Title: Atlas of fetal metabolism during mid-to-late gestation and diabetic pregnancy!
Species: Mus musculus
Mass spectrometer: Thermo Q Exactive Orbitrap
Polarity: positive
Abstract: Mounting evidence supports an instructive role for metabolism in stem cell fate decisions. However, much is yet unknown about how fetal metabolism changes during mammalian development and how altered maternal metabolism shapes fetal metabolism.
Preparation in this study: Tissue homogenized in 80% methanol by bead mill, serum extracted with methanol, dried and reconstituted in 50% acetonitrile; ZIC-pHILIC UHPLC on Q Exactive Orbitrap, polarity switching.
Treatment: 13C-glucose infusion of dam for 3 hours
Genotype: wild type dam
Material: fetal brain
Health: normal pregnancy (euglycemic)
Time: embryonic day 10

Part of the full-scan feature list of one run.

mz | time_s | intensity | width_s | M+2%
380.3345 | 1600 | 5.1e3 | 101 | -
167.0809 | 1600 | 4.4e3 | 21 | -
299.1585 | 1600 | 4.2e3 | 21 | -
267.1701 | 1600 | 4.1e3 | 28 | -
158.1896 | 1607 | 3.7e4 | 70 | -
171.1211 | 1607 | 8.0e3 | 56 | -
268.1528 | 1610 | 4.8e3 | 46 | -
194.1281 | 1610 | 4.5e3 | 28 | -
186.2208 | 1614 | 4.1e4 | 162 | -
213.0937 | 1614 | 2.2e4 | 42 | -
213.1946 | 1614 | 5.8e3 | 45 | -
170.0805 | 1614 | 4.3e3 | 70 | -
242.1738 | 1617 | 4.0e3 | 35 | -
212.0676 | 1621 | 6.8e3 | 25 | -
254.1484 | 1621 | 4.8e3 | 59 | -
130.0646 | 1621 | 4.5e3 | 21 | -
222.1682 | 1621 | 3.9e3 | 32 | -
140.0699 | 1621 | 3.7e3 | 42 | -
423.2464 | 1624 | 5.1e3 | 70 | -
211.0956 | 1628 | 4.7e3 | 70 | -
298.2723 | 1628 | 4.7e3 | 262 | -
212.1788 | 1631 | 1.1e4 | 42 | -
309.1791 | 1631 | 4.5e3 | 52 | -
396.9136 | 1631 | 4.4e3 | 42 | -
173.1276 | 1635 | 5.2e3 | 31 | -
245.2094 | 1635 | 5.0e3 | 49 | -
422.1823 | 1635 | 4.2e3 | 56 | -
134.0803 | 1638 | 4.0e3 | 66 | -
196.0119 | 1642 | 4.8e3 | 17 | -
230.1294 | 1642 | 3.9e3 | 24 | -
212.1365 | 1645 | 1.1e4 | 49 | -
243.1939 | 1645 | 5.0e3 | 248 | -
234.1145 | 1645 | 4.1e3 | 52 | -
212.1278 | 1648 | 4.4e4 | 101 | -
212.1145 | 1648 | 1.1e4 | 91 | -
241.1784 | 1648 | 4.8e3 | 28 | -
104.0821 | 1648 | 4.8e3 | 56 | -
111.1167 | 1648 | 4.6e3 | 28 | -
